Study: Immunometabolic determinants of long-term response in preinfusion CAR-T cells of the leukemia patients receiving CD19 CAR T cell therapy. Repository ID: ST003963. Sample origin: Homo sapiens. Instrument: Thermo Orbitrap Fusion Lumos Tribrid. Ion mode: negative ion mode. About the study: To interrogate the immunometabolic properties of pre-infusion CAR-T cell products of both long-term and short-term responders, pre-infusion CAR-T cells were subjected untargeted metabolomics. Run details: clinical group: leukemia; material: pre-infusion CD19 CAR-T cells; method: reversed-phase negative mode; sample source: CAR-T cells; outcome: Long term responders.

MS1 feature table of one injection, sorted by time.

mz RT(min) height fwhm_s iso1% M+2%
449.0073 11.83 3.2e5 11 - -
405.0179 11.83 3.1e5 13 - -
430.9974 11.83 2.8e5 12 - -
490.9977 11.83 2.8e5 10 - -
298.9960 11.83 2.7e5 12 - -
444.9948 11.83 2.5e5 11 - -
296.9811 11.83 2.4e5 11 - -
397.0125 11.83 2.4e5 11 - -
394.9976 11.83 2.3e5 11 - -
463.0039 11.83 2.2e5 13 - -
513.0201 11.83 2.2e5 9 - -
531.0108 11.83 2.2e5 11 - -
436.9885 11.83 2.2e5 11 - -
154.9929 11.83 2.1e5 16 - -
396.9944 11.83 2.1e5 16 - -
240.9911 11.83 2.0e5 16 - -
378.9849 11.83 1.9e5 9 - -
521.0078 11.83 1.9e5 12 - -
236.9964 11.83 1.9e5 11 - -
523.0040 11.83 1.9e5 13 - -
315.0086 11.83 1.8e5 13 - -
375.0085 11.83 1.8e5 9 - -
525.0015 11.83 1.7e5 11 - -
559.0044 11.83 1.7e5 11 - -
284.9815 11.83 1.7e5 12 - -
329.0061 11.83 1.7e5 11 - -
454.9978 11.83 1.6e5 13 - -
266.9893 11.83 1.6e5 13 - -
381.0193 11.83 1.6e5 13 - -
403.0216 11.83 1.6e5 14 - -
493.0139 11.83 1.6e5 13 - -
535.0041 11.83 1.5e5 10 - -
519.0287 11.83 1.5e5 10 - -
579.0107 11.83 1.5e5 10 - -
565.0136 11.83 1.5e5 13 - -
303.0083 11.83 1.5e5 13 - -
541.0146 11.83 1.4e5 13 - -
390.9861 11.83 1.4e5 12 - -
178.9941 11.83 1.4e5 12 - -
543.0109 11.83 1.4e5 12 - -
116.9960 11.83 1.4e5 14 - -
529.0141 11.83 1.4e5 13 - -
574.9982 11.83 1.3e5 11 - -
325.0111 11.83 1.2e5 15 - -
527.0360 11.83 1.2e5 13 - -
528.9943 11.83 1.2e5 13 - -
530.9916 11.83 1.1e5 17 - -
461.0253 11.83 1.1e5 12 - -
621.0022 11.83 1.0e5 4 - -
481.0138 11.83 3.1e5 12 - -
350.9903 11.83 3.0e5 12 - -
389.0065 11.83 3.0e5 13 - -
231.9437 11.83 3.0e5 9 - -
382.9974 11.83 2.9e5 12 - -
162.9991 11.83 2.9e5 13 - -
451.0036 11.83 2.9e5 13 - -
376.9878 11.83 2.8e5 12 - -
483.0100 11.83 2.7e5 13 - -
453.0007 11.83 2.6e5 12 - -
434.9916 11.83 2.6e5 11 - -
352.9884 11.83 2.6e5 10 - -
505.0132 11.83 2.6e5 13 - -
432.9946 11.83 2.5e5 12 - -
380.9997 11.83 2.5e5 13 - -
383.0156 11.83 2.5e5 12 - -
456.9948 11.83 2.4e5 11 - -
533.0075 11.83 2.4e5 9 - -
370.9964 11.83 2.4e5 13 - -
343.0023 11.83 2.3e5 9 - -
427.0042 11.83 2.3e5 13 - -
317.0059 11.83 2.3e5 15 - -
563.0176 11.83 2.2e5 12 - -
400.9883 11.83 2.1e5 12 - -
366.9846 11.83 2.1e5 9 - -
516.9951 11.83 2.1e5 9 - -
278.9896 11.83 2.1e5 11 - -
497.0077 11.83 2.1e5 12 - -
346.9970 11.83 2.1e5 14 - -
509.0074 11.83 2.0e5 9 - -
470.9915 11.83 2.0e5 8 - -
273.0174 11.83 2.0e5 15 - -
480.9944 11.83 2.0e5 9 - -
388.9881 11.83 1.9e5 12 - -
356.9817 11.83 1.9e5 9 - -
443.0163 11.83 1.9e5 10 - -
550.9981 11.83 1.9e5 9 - -
281.0043 11.83 1.8e5 15 - -
513.0010 11.83 1.8e5 10 - -
553.0145 11.83 1.8e5 9 - -
414.9859 11.83 1.8e5 12 - -
484.9891 11.83 1.8e5 12 - -
415.0220 11.83 1.8e5 14 - -
280.9857 11.83 1.7e5 10 - -
487.0044 11.83 1.7e5 10 - -
355.0025 11.83 1.7e5 14 - -
362.9913 11.83 1.7e5 13 - -
256.9862 11.83 1.7e5 16 - -
312.9924 11.83 1.7e5 9 - -
250.9789 11.83 1.6e5 9 - -
301.0113 11.83 1.6e5 17 - -
645.0222 11.83 1.6e5 11 - -
526.9984 11.83 1.5e5 13 - -
452.9823 11.83 1.5e5 9 - -
188.9981 11.83 1.5e5 19 - -
547.0233 11.83 1.5e5 10 - -
392.9833 11.83 1.4e5 10 - -
502.9981 11.83 1.4e5 13 - -
623.0196 11.83 1.4e5 8 - -
585.0212 11.83 1.4e5 15 - -
335.0149 11.83 1.4e5 12 - -
361.0122 11.83 1.4e5 11 - -
334.9784 11.83 1.3e5 12 - -
523.0233 11.83 1.3e5 12 - -
496.9888 11.83 1.3e5 12 - -
486.9854 11.83 1.3e5 10 - -
489.0200 11.83 1.3e5 13 - -
537.0010 11.83 1.2e5 11 - -
439.0212 11.83 1.2e5 13 - -
527.0169 11.83 1.2e5 14 - -
509.0262 11.83 1.2e5 14 - -
629.0073 11.83 1.1e5 8 - -
552.9940 11.83 1.0e5 16 - -
577.0144 11.83 1.0e5 9 - -
529.0326 11.83 9.7e4 14 - -
544.9888 11.83 9.4e4 6 - -
432.9774 11.83 9.3e4 7 - -
384.9773 11.83 9.0e4 7 - -
598.9963 11.83 7.9e4 6 - -
512.9823 11.83 7.7e4 12 - -
417.0007 11.84 3.2e5 13 - -
455.0157 11.84 3.2e5 13 - -
209.0037 11.84 3.0e5 17 - -
468.9943 11.84 3.0e5 10 - -
332.9992 11.84 2.9e5 13 - -
324.9935 11.84 2.8e5 14 - -
499.0046 11.84 2.7e5 13 - -
415.0037 11.84 2.6e5 13 - -
214.9940 11.84 2.6e5 13 - -
230.9871 11.84 2.6e5 10 - -
420.9945 11.84 2.5e5 11 - -
442.9976 11.84 2.5e5 12 - -
229.9014 11.84 2.5e5 22 - -
477.0012 11.84 2.4e5 11 - -
467.0158 11.84 2.4e5 9 - -
475.0040 11.84 2.4e5 10 - -
186.9830 11.84 2.3e5 12 - -
365.0059 11.84 2.3e5 13 - -
186.9994 11.84 2.3e5 16 - -
461.0072 11.84 2.2e5 11 - -
241.0109 11.84 2.2e5 21 - -
581.0083 11.84 2.2e5 9 - -
342.9851 11.84 2.2e5 8 - -
410.9913 11.84 2.2e5 9 - -
371.0155 11.84 2.2e5 12 - -
465.0191 11.84 2.1e5 13 - -
355.0208 11.84 2.0e5 16 - -
446.9921 11.84 2.0e5 12 - -
426.9852 11.84 2.0e5 9 - -
424.9890 11.84 2.0e5 10 - -
478.9977 11.84 2.0e5 10 - -
492.9948 11.84 1.9e5 9 - -
469.0311 11.84 1.9e5 11 - -
540.9950 11.84 1.9e5 7 - -
224.9962 11.84 1.9e5 10 - -
503.0166 11.84 1.9e5 12 - -
479.0165 11.84 1.8e5 15 - -
272.9981 11.84 1.8e5 14 - -
271.0015 11.84 1.8e5 14 - -
491.0171 11.84 1.8e5 11 - -
302.9894 11.84 1.8e5 15 - -
613.0135 11.84 1.8e5 7 - -
557.0071 11.84 1.7e5 11 - -
549.0015 11.84 1.7e5 13 - -
517.0131 11.84 1.7e5 10 - -
562.9966 11.84 1.7e5 7 - -
258.9819 11.84 1.7e5 12 - -
365.0242 11.84 1.7e5 8 - -
577.0337 11.84 1.7e5 11 - -
289.0115 11.84 1.6e5 13 - -
485.0261 11.84 1.6e5 13 - -
525.0199 11.84 1.6e5 11 - -
260.9980 11.84 1.6e5 15 - -
495.0298 11.84 1.6e5 12 - -
514.9978 11.84 1.6e5 14 - -
506.9916 11.84 1.6e5 12 - -
428.9824 11.84 1.5e5 11 - -
573.0011 11.84 1.5e5 11 - -
330.9837 11.84 1.4e5 11 - -
475.0231 11.84 1.4e5 14 - -
587.0166 11.84 1.4e5 8 - -
545.0073 11.84 1.4e5 13 - -
591.0117 11.84 1.4e5 16 - -
564.9936 11.84 1.4e5 7 - -
464.9827 11.84 1.2e5 9 - -
555.0308 11.84 1.2e5 9 - -
397.0302 11.84 1.2e5 8 - -
705.0201 11.84 1.1e5 6 - -
454.9797 11.84 1.1e5 7 - -
444.9761 11.84 1.1e5 6 - -
536.9820 11.84 1.1e5 5 - -
198.9842 11.84 1.1e5 17 - -
327.0083 11.84 1.1e5 12 - -
380.9825 11.84 1.1e5 11 - -
430.9805 11.84 1.0e5 3 - -
467.0345 11.84 1.0e5 14 - -
418.9807 11.84 9.9e4 14 - -
500.9825 11.84 9.9e4 7 - -
511.0418 11.84 8.9e4 3 - -
501.0009 11.85 2.6e5 12 - -
242.9872 11.85 1.9e5 13 - -
448.9885 11.85 1.8e5 13 - -
312.1724 11.85 1.6e5 11 - -
368.9821 11.85 1.6e5 11 - -
571.0049 11.85 1.5e5 12 - -
346.9784 11.85 1.3e5 9 - -
542.9912 11.85 1.3e5 13 - -
585.0009 11.85 1.3e5 10 - -
252.9912 11.85 1.2e5 15 - -
476.9830 11.85 1.1e5 13 - -
505.0320 11.85 7.9e4 7 - -
118.9928 11.86 2.2e5 8 - -
538.9985 11.86 1.9e5 8 - -
460.9888 11.86 1.8e5 11 - -
457.0132 11.86 1.6e5 13 - -
597.0207 11.86 1.5e5 9 - -
561.0013 11.86 1.5e5 12 - -
595.0243 11.86 1.5e5 13 - -
238.9952 11.86 1.4e5 23 - -
199.0236 11.86 1.4e5 3 - -
254.9877 11.86 1.4e5 12 - -
283.1378 11.86 1.3e5 7 - -
127.0015 11.86 1.2e5 37 - -
619.0229 11.86 1.1e5 6 - -
507.0294 11.86 1.0e5 13 - -
134.8949 11.87 3.3e5 10 - -
168.9899 11.87 2.0e5 10 - -
485.0067 11.87 1.9e5 14 - -
248.9967 11.87 1.6e5 8 - -
583.0037 11.87 1.5e5 16 - -
267.0071 11.87 1.5e5 16 - -
212.9109 11.87 1.5e5 7 - -
595.0034 11.87 1.3e5 5 - -
498.9851 11.87 1.0e5 18 - -
447.0099 11.88 2.1e5 13 - -
508.9884 11.88 1.9e5 13 - -
545.0267 11.88 1.8e5 10 - -
262.9939 11.88 1.8e5 6 - -
178.2921 11.88 1.7e5 12 - -
561.0204 11.88 1.4e5 11 - -
447.1356 11.88 1.3e5 4 - -
567.0104 11.88 1.3e5 6 - -
424.1782 11.88 1.1e5 3 - -
393.0187 11.88 1.1e5 3 - -
132.9909 11.88 8.8e4 5 - -
331.0220 11.88 8.1e4 7 - -
119.9472 11.90 2.7e5 7 - -
466.9796 11.90 1.1e5 12 - -
629.0272 11.90 1.1e5 7 - -
365.1408 11.91 1.6e5 3 - -
121.9442 11.91 1.4e5 6 - -
350.9287 11.91 1.4e5 4 - -
382.1314 11.91 1.3e5 4 - -
323.9097 11.91 1.2e5 3 - -
497.1682 11.91 1.0e5 4 - -
418.9168 11.92 1.2e5 3 - -
486.9035 11.92 9.9e4 2 - -
401.9259 11.93 2.7e5 5 - -
265.9510 11.93 2.6e5 4 - -
885.5519 11.93 1.9e5 10 - -
238.9319 11.93 1.8e5 5 - -
527.8717 11.93 9.0e4 2 - -
164.9970 11.93 7.4e4 7 - -
308.9165 11.93 7.3e4 4 - -
206.9876 11.93 7.1e4 6 - -
459.8847 11.93 6.9e4 2 - -
469.9134 11.94 2.2e5 5 - -
306.9196 11.94 2.2e5 5 - -
537.9012 11.94 1.8e5 4 - -
374.9070 11.94 1.6e5 4 - -
112.9994 11.94 1.5e5 19 - -
605.8881 11.94 1.4e5 3 - -
102.9570 11.94 1.1e5 5 - -
332.9225 11.94 7.2e4 3 - -
673.8759 11.94 6.5e4 3 - -
367.0206 11.94 6.4e4 5 - -
714.8440 11.94 6.0e4 2 - -
656.8859 11.95 1.6e5 3 - -
510.8819 11.95 1.3e5 4 - -
468.8971 11.95 1.1e5 3 - -
400.9097 11.95 9.9e4 3 - -
724.8737 11.95 8.8e4 3 - -
604.8724 11.95 8.7e4 3 - -
240.9296 11.95 5.1e4 3 - -
442.8946 11.96 1.5e5 4 - -
536.8851 11.96 1.3e5 3 - -
578.8694 11.96 1.1e5 4 - -
194.9069 11.96 1.1e5 2 - -
367.9068 11.96 7.8e4 5 - -
133.9238 11.96 7.7e4 8 - -
113.9264 11.96 7.0e4 7 - -
128.9598 11.96 6.9e4 3 - -
173.0035 11.96 6.6e4 5 - -
128.9287 11.96 5.8e4 6 - -
299.0133 11.96 5.7e4 6 - -
870.5486 11.96 5.4e4 3 - -
410.8607 11.96 4.4e4 4 - -
118.9270 11.96 8.4e4 11 - -
142.9291 11.96 7.7e4 7 - -
299.9194 11.96 7.4e4 5 - -
279.0070 11.96 6.8e4 6 - -
393.0180 11.96 6.3e4 3 - -
191.1078 11.96 6.3e4 6 - -
311.0139 11.96 5.4e4 4 - -
102.9321 11.96 5.1e4 4 - -
365.0237 11.96 4.5e4 4 - -
205.0089 11.98 8.0e4 5 - -
394.8911 11.98 4.8e4 3 - -
307.0195 11.98 4.4e4 3 - -
118.9244 11.99 1.2e5 5 - -
235.0001 11.99 6.3e4 5 - -
171.0079 11.99 5.0e4 7 - -
464.8790 12.00 6.4e4 3 - -
396.8915 12.01 1.6e5 5 - -
328.9041 12.01 1.5e5 5 - -
398.8871 12.01 5.2e4 4 - -
294.9536 12.02 8.7e4 3 - -
330.8995 12.02 7.2e4 4 - -
362.9415 12.02 6.3e4 2 - -
226.9661 12.03 2.4e5 3 19 15
163.8977 12.03 2.2e5 6 11 31
119.9077 12.03 1.9e5 7 - -
260.9165 12.03 1.6e5 5 - -
442.8845 12.03 5.5e4 3 - -
148.9500 12.03 5.3e4 4 - -
476.8344 12.03 4.6e4 5 - -
130.9838 12.04 3.3e5 4 10 14
272.9592 12.04 1.5e5 3 27 29
458.8622 12.04 1.3e5 5 - -
147.9471 12.04 8.0e4 5 - -
130.9367 12.04 7.4e4 5 - -
262.9118 12.04 6.7e4 5 - -
101.9415 12.04 6.7e4 6 - -
374.8970 12.04 6.0e4 3 - -
378.9188 12.04 6.0e4 9 - -
121.9048 12.04 5.6e4 7 - -
526.8496 12.04 4.8e4 6 - -
148.9392 12.04 4.7e4 6 - -
424.9114 12.04 4.6e4 3 - -
342.8553 12.05 3.2e5 3 8 28
390.8745 12.05 2.9e5 3 - -
102.9336 12.05 2.1e5 5 - -
308.9059 12.05 2.0e5 3 - -
392.8701 12.05 1.4e5 3 - -
436.8675 12.05 1.3e5 3 - -
177.9034 12.05 1.3e5 5 - -
440.8893 12.05 1.3e5 3 - -
472.8132 12.05 1.0e5 3 - -
310.9313 12.05 9.9e4 6 - -
356.9243 12.05 9.6e4 3 - -
588.8200 12.05 9.4e4 3 - -
522.8284 12.05 9.3e4 3 - -
438.8635 12.05 7.9e4 3 - -
504.8553 12.05 7.3e4 3 - -
486.8822 12.05 7.1e4 2 - -
540.8008 12.05 6.8e4 3 - -
408.8472 12.05 5.8e4 5 - -
278.8971 12.05 5.7e4 3 - -
456.8369 12.05 5.0e4 3 - -
147.9213 12.05 4.9e4 4 - -
506.8515 12.05 4.8e4 2 - -
132.9352 12.05 4.5e4 5 - -
452.8452 12.06 2.8e5 2 - -
372.9018 12.06 2.4e5 3 - -
434.8721 12.06 2.3e5 2 - -
178.9492 12.06 1.8e5 3 - -
164.9275 12.06 1.7e5 5 - -
520.8323 12.06 1.6e5 3 - -
189.9319 12.06 1.5e5 5 - -
118.9664 12.06 1.5e5 3 - -
418.8948 12.06 1.4e5 2 - -
470.8178 12.06 1.3e5 3 - -
454.8407 12.06 1.3e5 2 - -
502.8597 12.06 1.1e5 3 - -
319.8898 12.06 1.1e5 3 - -
538.8052 12.06 1.0e5 3 - -
104.9291 12.06 9.5e4 5 - -
145.9419 12.06 8.0e4 6 - -
742.5404 12.06 7.9e4 9 46 -
246.8866 12.06 7.7e4 5 - -
202.1086 12.06 7.5e4 5 - -
202.1121 12.06 7.2e4 5 - -
570.8473 12.06 7.1e4 3 - -
136.8947 12.06 6.9e4 6 - -
193.9269 12.06 6.9e4 5 - -
338.8595 12.06 6.8e4 6 - -
166.9246 12.06 6.6e4 5 - -
337.8624 12.06 6.5e4 3 - -
326.8799 12.06 6.3e4 3 - -
312.8582 12.06 5.9e4 4 - -
361.8902 12.06 5.6e4 3 - -
